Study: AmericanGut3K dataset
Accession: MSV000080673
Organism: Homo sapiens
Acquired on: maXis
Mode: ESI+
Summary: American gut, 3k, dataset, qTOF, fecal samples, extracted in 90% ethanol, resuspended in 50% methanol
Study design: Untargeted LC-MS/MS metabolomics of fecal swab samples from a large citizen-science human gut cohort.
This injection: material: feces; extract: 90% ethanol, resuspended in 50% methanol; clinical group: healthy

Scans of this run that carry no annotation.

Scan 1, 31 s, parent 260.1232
260.1236 / 100
244.1159 / 17
200.1036 / 10
215.0567 / 10
247.9387 / 10
139.0473 / 8
182.0854 / 8
196.8875 / 7
162.8004 / 7
176.9675 / 7
122.0646 / 6
133.0616 / 6
173.0090 / 6
230.1226 / 6
146.0914 / 6
241.0836 / 6
249.0728 / 6
143.0576 / 5
183.0663 / 5
214.1194 / 5
225.0238 / 5
193.0002 / 5
246.9779 / 5
252.0349 / 5
161.9585 / 5
132.0638 / 5
234.0218 / 4
243.0925 / 4

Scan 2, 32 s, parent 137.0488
121.0601 / 100
119.0479 / 50
121.0308 / 41
119.0340 / 36

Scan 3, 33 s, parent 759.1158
622.0291 / 100
138.0906 / 46
121.0620 / 26
623.0348 / 16
540.0116 / 7
558.0170 / 7
139.0896 / 6
276.1106 / 4
351.9573 / 4
393.9737 / 4
457.9785 / 4
477.9882 / 4
121.0089 / 3
433.9790 / 3
599.8638 / 3
122.0641 / 3
209.0375 / 3
311.9459 / 3
443.0407 / 3
187.1056 / 3
540.9583 / 3
601.4429 / 2
624.0222 / 2
626.6219 / 2
643.0362 / 2
712.0798 / 2
243.9447 / 2
142.9912 / 2

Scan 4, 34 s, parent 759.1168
622.0301 / 100
138.0895 / 29
121.0636 / 27
623.0284 / 13
331.9572 / 6
475.9956 / 6
477.9723 / 4
139.0896 / 4
413.9732 / 4
250.9052 / 4
540.0070 / 3
291.9399 / 3
289.0035 / 3
362.9024 / 3
624.0392 / 3
327.9678 / 3
558.0223 / 3
520.9921 / 3
221.0484 / 3
623.9581 / 3
415.9670 / 2
581.1640 / 2
275.0656 / 2
599.3618 / 2
256.9456 / 2
449.9658 / 2
484.5578 / 2
621.9345 / 2

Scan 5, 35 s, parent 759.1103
622.0299 / 100
138.0905 / 53
121.0627 / 27
623.0278 / 18
539.9985 / 9
291.9400 / 6
331.9615 / 5
477.9885 / 5
227.9303 / 4
354.9114 / 4
455.9896 / 4
285.9583 / 4
503.0511 / 3
615.0215 / 3
558.0191 / 3
559.0333 / 3
167.9376 / 3
139.0944 / 3
242.9291 / 3
185.9481 / 3
329.9529 / 3
228.0253 / 3
289.9431 / 3
415.9706 / 3
645.1663 / 3
307.9613 / 3
413.9158 / 3
739.9961 / 3

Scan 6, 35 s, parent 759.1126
622.0297 / 100
138.0905 / 58
121.0648 / 43
623.0252 / 15
477.9886 / 6
540.0095 / 6
475.9902 / 5
122.0698 / 4
139.0899 / 4
413.9798 / 3
558.0119 / 3
371.0007 / 3
498.9181 / 3
248.9720 / 3
333.9492 / 3
519.9510 / 2
539.1740 / 2
622.0974 / 2
369.3516 / 2
413.9507 / 2
140.0980 / 2
451.4049 / 2
244.9448 / 2
253.9483 / 2
288.9689 / 2
287.9400 / 2
590.4163 / 2
411.9786 / 2

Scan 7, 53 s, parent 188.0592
188.0609 / 100
141.9548 / 59
145.0137 / 56
170.9960 / 53
114.9664 / 52
163.9494 / 34
146.9621 / 32
145.9284 / 30
131.0256 / 29
148.0574 / 29
180.0157 / 26
159.0164 / 22
118.9406 / 21
97.9866 / 19
152.9832 / 19
107.9507 / 15
170.0834 / 15

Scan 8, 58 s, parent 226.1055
226.1052 / 100
126.0514 / 17
108.0448 / 15
145.9235 / 14
101.0566 / 12
181.0990 / 12
151.0539 / 10
213.9953 / 9
85.0536 / 8
209.1246 / 7
79.0505 / 7
207.0643 / 6
197.8736 / 6
129.9927 / 6
179.0694 / 6
193.0574 / 6
210.0143 / 6
199.9672 / 5

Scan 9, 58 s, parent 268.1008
136.0595 / 100
268.1005 / 57
137.0622 / 15
165.1564 / 10
220.9167 / 9
158.9677 / 8
188.9827 / 6
98.9763 / 5
137.8427 / 4

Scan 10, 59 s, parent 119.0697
96.9933 / 100
88.0454 / 35

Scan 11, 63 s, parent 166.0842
120.0789 / 100
84.9586 / 34
166.0870 / 28
119.0676 / 11
118.9394 / 9
131.0681 / 8
163.9380 / 8
120.0514 / 7
147.9760 / 7
83.0630 / 7
149.0563 / 7
148.9709 / 6
132.9592 / 5
143.9953 / 5
136.9490 / 5

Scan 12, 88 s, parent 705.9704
644.0074 / 100
602.0171 / 21
645.0108 / 17
582.0078 / 12
474.9761 / 12
478.0134 / 11
203.0488 / 10
594.8882 / 10
560.7780 / 9
393.9435 / 8
644.2465 / 8
560.9564 / 8
352.0130 / 8
622.0332 / 8
564.9463 / 7
644.9398 / 7
651.3973 / 7
312.9833 / 7
310.0155 / 6
646.0102 / 6
682.7905 / 6
685.9780 / 6
310.9373 / 6
406.9738 / 6
587.6238 / 6
582.8248 / 5

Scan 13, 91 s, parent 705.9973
644.0108 / 100
597.2666 / 17
372.0483 / 12
247.8732 / 11
383.0101 / 11
82.9498 / 9
602.0198 / 9
477.9925 / 8
553.9473 / 8
556.3429 / 8
446.9033 / 8
528.8357 / 8
645.9952 / 8
269.9032 / 7
603.0297 / 7
644.9904 / 7
482.7916 / 7
564.1084 / 7
243.9343 / 7
290.0102 / 7
642.7486 / 7
673.6447 / 7
455.9654 / 6
457.9728 / 6
540.0046 / 5
547.0353 / 5

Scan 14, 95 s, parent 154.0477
154.0487 / 100
126.0552 / 13
149.0805 / 10
124.9992 / 9
134.9391 / 9
99.0032 / 7
108.0284 / 5

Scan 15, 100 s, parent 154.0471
154.0480 / 100
110.0601 / 11
113.0333 / 10
88.9523 / 7
117.9354 / 6
134.9232 / 5

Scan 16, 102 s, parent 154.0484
154.0497 / 100
136.0410 / 17
126.0525 / 10
108.0392 / 8
136.9793 / 5

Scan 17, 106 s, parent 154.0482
154.0495 / 100
111.0840 / 12
125.0022 / 11
126.9978 / 11
125.0737 / 9
135.9415 / 7
134.9823 / 6
110.0590 / 5
139.0259 / 5

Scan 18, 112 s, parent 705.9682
644.0153 / 100
645.0138 / 15
602.0137 / 12
630.3394 / 11
669.9994 / 10
204.9763 / 9
602.3015 / 9
512.7481 / 8
158.9691 / 7
319.8351 / 7
582.0151 / 7
454.0352 / 7
135.0110 / 7
313.0349 / 6
331.9563 / 6
397.0113 / 5

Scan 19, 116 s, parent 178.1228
178.1196 / 100
84.9590 / 16
119.0498 / 16
148.9756 / 10
120.0529 / 6
98.9824 / 5
155.9676 / 5
150.0109 / 5
96.9383 / 4
141.9398 / 4

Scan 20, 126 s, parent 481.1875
481.1875 / 100
115.0305 / 10
429.7529 / 10
287.0688 / 10
358.8839 / 9
280.2402 / 9
396.4325 / 8
463.1728 / 8
197.0394 / 8
327.0388 / 8
361.0825 / 8
335.9450 / 7
362.1431 / 7
398.9559 / 7
424.2827 / 7
225.9642 / 7
421.1510 / 7
460.9464 / 7
212.9122 / 6
306.9508 / 6
459.2177 / 6
206.0598 / 6
441.2008 / 6
298.0422 / 6
399.2654 / 6
420.8557 / 6
443.2827 / 5

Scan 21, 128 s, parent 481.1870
481.1858 / 100
448.0000 / 6
367.0425 / 6
351.9060 / 6
307.0929 / 5
421.1738 / 5
260.9822 / 4
384.8174 / 4
454.8983 / 4
465.1876 / 4
170.9698 / 4
312.0239 / 4
418.1268 / 4
203.0234 / 3
274.1794 / 3
329.0178 / 3
409.0319 / 3
478.1260 / 3

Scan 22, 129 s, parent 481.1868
481.1887 / 100
261.0905 / 11
400.1024 / 5
344.0890 / 4
361.1758 / 3
405.0308 / 3
306.0579 / 3
422.1776 / 3
422.9199 / 3
479.1949 / 3
216.0625 / 3
298.0504 / 3
308.8985 / 3
159.0721 / 3
252.9800 / 3
421.1666 / 3
434.1739 / 2
303.0629 / 2
464.1902 / 2
463.1877 / 2
272.0404 / 2
362.1445 / 2
417.1262 / 2
416.1643 / 2
391.0674 / 2

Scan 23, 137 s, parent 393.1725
393.1729 / 100
351.0023 / 9
182.0816 / 9
182.0609 / 7
332.1179 / 7
249.0827 / 7
171.0764 / 6
170.9938 / 6
287.0875 / 6
130.0641 / 6
166.0508 / 6
318.9031 / 6
135.0416 / 6
146.0419 / 6
391.2192 / 6
184.9523 / 6
203.0046 / 6
246.1318 / 6
260.1437 / 5
297.1197 / 5
357.9446 / 5
158.9946 / 5
213.0401 / 5
219.1126 / 5
254.3005 / 5
312.1209 / 5
375.1180 / 5
347.1827 / 5

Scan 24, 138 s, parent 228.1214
228.1213 / 100
182.1251 / 10
210.2154 / 10
159.0106 / 9
163.9403 / 9
204.9632 / 9
210.1502 / 9
81.0432 / 8
165.0869 / 8
183.0733 / 8
136.1114 / 7
183.1028 / 7
183.1204 / 6
116.0655 / 5
181.1337 / 5
205.9712 / 5

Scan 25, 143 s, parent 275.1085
275.1068 / 100
231.0832 / 13
259.1174 / 10
256.0814 / 7
256.1162 / 5
262.0709 / 5
173.0818 / 5
118.0863 / 4
110.0591 / 4
130.0847 / 4
253.9645 / 4
97.0582 / 4
191.0915 / 4
258.1550 / 4
167.0057 / 4
175.0872 / 4
132.0302 / 4
185.0690 / 4
87.0469 / 4
160.0802 / 4
187.1149 / 4
114.9919 / 3
199.1048 / 3
251.9912 / 3
138.0561 / 3
111.1004 / 3
228.0918 / 3
176.0286 / 3

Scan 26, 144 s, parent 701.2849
701.2855 / 100
481.1794 / 14
185.0461 / 12
281.1469 / 9
540.0923 / 9
203.0914 / 8
85.0264 / 7
338.1052 / 7
339.1615 / 7
279.1492 / 7
317.1193 / 7
145.0280 / 7
461.4947 / 7
642.2574 / 7
698.3308 / 7
144.0745 / 6
605.7142 / 6
698.2288 / 6
133.0475 / 6
249.0624 / 6
109.1013 / 6
206.9620 / 6
419.1747 / 6
425.1181 / 6
644.9646 / 6
203.0573 / 5
501.1258 / 5
163.0545 / 5

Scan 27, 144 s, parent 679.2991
143.0677 / 100
185.0795 / 67
279.1422 / 42
203.0869 / 29
221.1024 / 29
383.1556 / 25
183.0869 / 16
113.0584 / 13
98.0289 / 12
173.0797 / 12
560.1616 / 11
97.0277 / 10
648.6396 / 9
85.0269 / 9
127.0408 / 9
358.9873 / 9
186.0812 / 8
280.1475 / 8
317.1109 / 8
622.0353 / 8
571.6100 / 8
117.0568 / 7
101.0610 / 7
155.0673 / 7
401.1803 / 7
596.4880 / 7
191.1161 / 7
204.0907 / 7

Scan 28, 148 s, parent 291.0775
289.0862 / 100
291.0817 / 59
245.1249 / 9
231.0866 / 8
133.0146 / 7
249.0424 / 6
221.0658 / 6
178.0729 / 5
195.0556 / 5
227.0834 / 4
184.0992 / 4
137.0654 / 4
189.0461 / 4
277.1124 / 4
153.0938 / 4
207.1131 / 4
107.0685 / 4
170.1053 / 4
196.0566 / 4
207.0442 / 4
148.0428 / 3
204.0536 / 3
198.0916 / 3
218.0779 / 3
206.0478 / 3
210.0881 / 3
273.1169 / 3
289.0407 / 3

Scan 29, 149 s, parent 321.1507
321.1512 / 100
303.1401 / 51
304.1411 / 8
319.1310 / 5
277.0953 / 2
198.0753 / 2
289.0754 / 1
180.1200 / 1
193.9739 / 1
267.8892 / 1
286.0887 / 1
119.0065 / 1
200.0138 / 1
291.0644 / 1
225.0047 / 1
169.8745 / 1
174.0548 / 1
189.0420 / 1
234.0793 / 1
246.0486 / 1
209.0601 / 1
251.0805 / 1
207.0519 / 1
214.0635 / 1
270.0331 / 1
155.9793 / 1
163.0230 / 1
256.0692 / 1

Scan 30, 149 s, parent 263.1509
261.1308 / 100
87.0428 / 69
202.0879 / 15
246.0894 / 14
132.0975 / 13
86.0447 / 12
216.1568 / 10
228.1140 / 10
259.1622 / 10
88.0478 / 9
129.0868 / 9
247.0994 / 9
177.9388 / 9
216.1189 / 9
139.0925 / 8
222.9310 / 8
128.0588 / 8
172.0738 / 7
245.0953 / 7
186.0607 / 7
232.2361 / 7
257.9641 / 7
209.0849 / 7

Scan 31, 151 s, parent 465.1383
465.1361 / 100
283.1806 / 3
109.0619 / 3
285.1604 / 3
462.2650 / 3
145.0607 / 3
155.0700 / 3
250.0725 / 3
126.0564 / 3
193.0442 / 3
195.0559 / 3
251.0841 / 3
463.1553 / 3
83.0480 / 3
340.0628 / 2
359.1001 / 2
120.0605 / 2
244.1201 / 2
251.9274 / 2
303.0483 / 2
81.0319 / 2
149.0964 / 2
209.1517 / 2
331.0892 / 2
389.0839 / 2
173.0460 / 2
281.0824 / 2
384.1003 / 2

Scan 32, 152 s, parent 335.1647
335.1667 / 100
333.1173 / 47
285.1829 / 14
121.0001 / 12
178.9933 / 10
272.1096 / 10
172.0780 / 9
178.0477 / 9
208.9899 / 9
286.0522 / 9
249.1318 / 9
264.1023 / 8
317.1660 / 8
104.0516 / 8
182.9971 / 8
236.1196 / 8
245.0331 / 8
276.1228 / 8
225.0469 / 7
329.0875 / 7
150.0537 / 7
170.0717 / 7
193.9627 / 7
232.0886 / 7
255.2240 / 7
317.1177 / 7
113.9617 / 6
180.9991 / 6

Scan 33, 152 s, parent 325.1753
325.1777 / 100
210.1125 / 23
172.0273 / 16
225.1296 / 15
189.0863 / 14
246.0416 / 14
279.9922 / 11
89.0608 / 10
107.0480 / 10
261.1432 / 10
208.1174 / 9
110.0667 / 9
153.0065 / 9
247.1070 / 9
323.1002 / 9
139.0058 / 8
175.0377 / 8
101.0586 / 8
228.9816 / 8
118.0421 / 7
124.0609 / 7
295.0161 / 7
163.0275 / 7
262.0405 / 7
289.1696 / 7
177.0296 / 6
209.0982 / 6
249.1310 / 6

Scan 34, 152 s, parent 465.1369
465.1349 / 100
359.1207 / 9
239.0812 / 7
385.1409 / 6
156.0756 / 5
257.1137 / 5
325.0862 / 5
299.1772 / 4
389.0828 / 4
446.1232 / 4
200.1310 / 4
176.0227 / 4
283.1078 / 4
366.0436 / 4
244.9422 / 4
404.0510 / 4
427.2026 / 4
323.0415 / 4
442.2052 / 4
95.0832 / 4
187.9853 / 4
240.0909 / 4
250.1038 / 4
147.1189 / 4
297.0793 / 3
392.2274 / 3
169.0404 / 3
170.0723 / 3

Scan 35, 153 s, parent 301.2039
283.1732 / 100
133.0848 / 28
89.0588 / 24
284.1769 / 13
177.1111 / 13
239.1489 / 3
134.0889 / 3
285.1815 / 2
195.1212 / 2
221.1370 / 2
178.1141 / 1

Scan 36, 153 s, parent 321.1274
319.1350 / 100
321.1304 / 38
261.1318 / 7
303.1481 / 3
275.1075 / 3
263.0739 / 1
273.1349 / 1
185.8961 / 1
101.0570 / 1
223.1125 / 1
216.0839 / 1
232.0091 / 1
277.0825 / 1
233.0126 / 1
283.7022 / 1
295.0689 / 1

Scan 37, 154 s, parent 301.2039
283.1738 / 100
133.0848 / 24
89.0589 / 21
177.1105 / 13
284.1773 / 12
239.1483 / 3
195.1217 / 3
134.0879 / 2
221.1395 / 2
285.1773 / 1
178.1147 / 1
161.0639 / 1

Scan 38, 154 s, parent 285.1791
89.0587 / 100
133.0848 / 71
283.1743 / 41
134.0877 / 25
177.1120 / 21
90.0629 / 15
178.1126 / 11
285.1778 / 9
195.1196 / 6
107.0674 / 6
239.1480 / 6
240.1525 / 4
87.0434 / 3
221.1358 / 2
91.0681 / 2
135.0882 / 2
196.1182 / 2
222.1450 / 2
166.0458 / 2
241.1515 / 1
222.1178 / 1
152.1023 / 1
177.0708 / 1
192.0160 / 1
151.0932 / 1

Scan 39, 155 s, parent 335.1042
333.1147 / 100
335.1072 / 46
275.1106 / 10
233.0689 / 4
221.0676 / 3
333.0680 / 2
163.0237 / 2
145.0188 / 2
276.1093 / 2
177.0414 / 2
265.0988 / 2
207.0526 / 2
159.0301 / 1
277.0901 / 1
251.0835 / 1
278.0977 / 1
195.0553 / 1
247.0796 / 1
249.0315 / 1
217.0983 / 1
135.0217 / 1
213.1061 / 1

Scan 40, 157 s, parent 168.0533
168.0521 / 100
126.0410 / 9
125.9865 / 8
145.0185 / 7
84.9621 / 5
148.0547 / 5
102.9658 / 4
138.0404 / 4
155.0713 / 4
108.0293 / 4
136.0452 / 4
158.9652 / 4
143.0012 / 4
85.9610 / 3
99.0799 / 3
125.0804 / 2
151.0792 / 2
151.0072 / 2

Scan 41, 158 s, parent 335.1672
333.1157 / 100
335.1649 / 62
275.1060 / 17
303.1420 / 13
217.1188 / 6
207.0575 / 6
332.9140 / 5
315.2135 / 5
123.0772 / 5
189.0480 / 5
221.0239 / 4
283.0102 / 4
171.0571 / 4
291.1238 / 4
187.0545 / 3
227.2032 / 3
97.0271 / 3
307.1121 / 3
276.0956 / 3
318.1264 / 3
144.0819 / 3
313.1982 / 3
101.0583 / 3
180.9669 / 3
257.0929 / 3
325.9280 / 3
121.0616 / 3
155.0476 / 3

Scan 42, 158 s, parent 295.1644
295.1675 / 100
195.1090 / 23
89.0617 / 12
163.0799 / 9
196.1138 / 9
247.0243 / 8
132.0642 / 7
168.0585 / 7
131.0686 / 6
147.0423 / 6
278.2014 / 6
103.0055 / 6
207.1244 / 6
119.0886 / 6
183.0341 / 6
205.0136 / 6
266.9886 / 6
173.0745 / 5
190.0835 / 5
277.0553 / 5
123.0822 / 5
165.0508 / 5
177.1073 / 5
204.0484 / 5
215.0302 / 5
82.9463 / 4
186.1150 / 4
248.1655 / 4

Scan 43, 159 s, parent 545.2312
545.2317 / 100
283.1154 / 71
287.1427 / 17
305.1597 / 16
393.2100 / 16
193.0995 / 14
284.1267 / 14
246.0773 / 13
411.1357 / 13
439.1745 / 13
349.1929 / 12
304.1006 / 12
241.1552 / 12
227.0857 / 11
247.0302 / 11
503.0755 / 11
232.1107 / 11
149.1009 / 11
368.1140 / 11
496.6685 / 11
117.0573 / 10
171.0954 / 10
276.0814 / 10
386.9424 / 10
405.0954 / 10
528.0696 / 10
444.1600 / 10
228.0708 / 9

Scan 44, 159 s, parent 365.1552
365.1552 / 100
363.1606 / 56
182.0777 / 6
319.1351 / 2
275.1031 / 2
231.0820 / 2
207.0448 / 2
186.1036 / 2
149.0935 / 2
336.1728 / 2
168.0628 / 2
192.0377 / 2
84.9601 / 2
257.0852 / 1
221.0263 / 1
261.1332 / 1
191.0808 / 1
289.0669 / 1
345.1971 / 1
208.0557 / 1
319.1714 / 1
251.1397 / 1
292.9978 / 1
298.0708 / 1
318.1739 / 1
351.0191 / 1
277.0930 / 1
303.1086 / 1

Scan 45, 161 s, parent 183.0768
183.0771 / 100
161.0635 / 17
139.0499 / 7
145.0166 / 5
126.0423 / 5
163.0249 / 4
148.0560 / 3
141.9569 / 1
159.9684 / 1
160.8974 / 1
167.8708 / 1
100.9904 / 1
181.0390 / 1
101.0800 / 1
133.0171 / 1
150.0541 / 1
171.0322 / 1
137.0378 / 1
131.9712 / 1

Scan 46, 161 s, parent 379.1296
379.1304 / 100
377.1403 / 50
277.0977 / 12
233.0692 / 7
251.0807 / 6
319.1364 / 6
207.0533 / 3
177.0434 / 3
221.0668 / 3
239.0786 / 3
189.0451 / 2
163.0232 / 2
321.1208 / 2
247.0835 / 2
295.1055 / 2
335.1337 / 2
145.0149 / 2
292.0561 / 1
222.1391 / 1
320.1481 / 1
205.0159 / 1
234.0700 / 1
159.0442 / 1
158.1200 / 1
236.0355 / 1
127.9206 / 1
278.0986 / 1
291.1011 / 1

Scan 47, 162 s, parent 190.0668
190.0666 / 100
161.0635 / 34
139.0505 / 9
126.0428 / 7
148.0554 / 5
117.0388 / 4
113.0348 / 3
163.0268 / 3
168.0546 / 3
135.0494 / 3
152.0600 / 3
142.9977 / 2
174.1105 / 2
145.0134 / 2
162.0480 / 2
90.0366 / 1
168.0193 / 1
187.0300 / 1
93.0709 / 1
137.0332 / 1
161.0087 / 1
93.0461 / 1
126.0771 / 1
145.0690 / 1
182.0975 / 1
133.0155 / 1
167.9813 / 1
148.0894 / 1

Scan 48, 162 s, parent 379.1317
377.1413 / 100
379.1344 / 28
319.1352 / 17
320.1391 / 5
277.0925 / 2
261.1320 / 1
207.0531 / 1

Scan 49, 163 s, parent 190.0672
190.0667 / 100
161.0642 / 34
168.0565 / 8
148.0520 / 6
149.9582 / 5
126.0409 / 4
133.1020 / 4
160.0671 / 4
105.0658 / 4
180.0554 / 3
131.0514 / 3
163.0270 / 3
145.0155 / 2
166.9795 / 2
131.0873 / 2

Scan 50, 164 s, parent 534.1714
342.1066 / 100
437.2358 / 71
343.1092 / 30
228.0623 / 17
246.0749 / 15
438.2440 / 12
316.1270 / 12
534.1678 / 11
196.0686 / 7
152.0322 / 6
191.0730 / 6
251.0742 / 6
131.0477 / 5
436.2214 / 5
171.0349 / 5
297.1723 / 5
331.9313 / 5
405.9482 / 4
344.1096 / 4
189.0408 / 4
142.0937 / 4
207.0561 / 4
314.1434 / 4
451.2147 / 4
498.0934 / 4
108.9913 / 4
285.1273 / 4
362.1293 / 4

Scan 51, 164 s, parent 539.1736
539.1735 / 100
419.2253 / 20
393.2108 / 6
435.0898 / 6
422.1304 / 5
111.0362 / 5
147.1177 / 5
167.0430 / 5
184.9436 / 5
537.2433 / 5
499.1681 / 5
527.1786 / 4
153.0325 / 4
224.9813 / 4
344.1116 / 4
389.1472 / 4
107.0830 / 4
171.0743 / 4
311.0547 / 4
109.0043 / 4
125.0008 / 4
299.0293 / 4
347.1171 / 4
456.0677 / 4
264.1202 / 4
370.0361 / 4
439.2409 / 4
484.2538 / 4
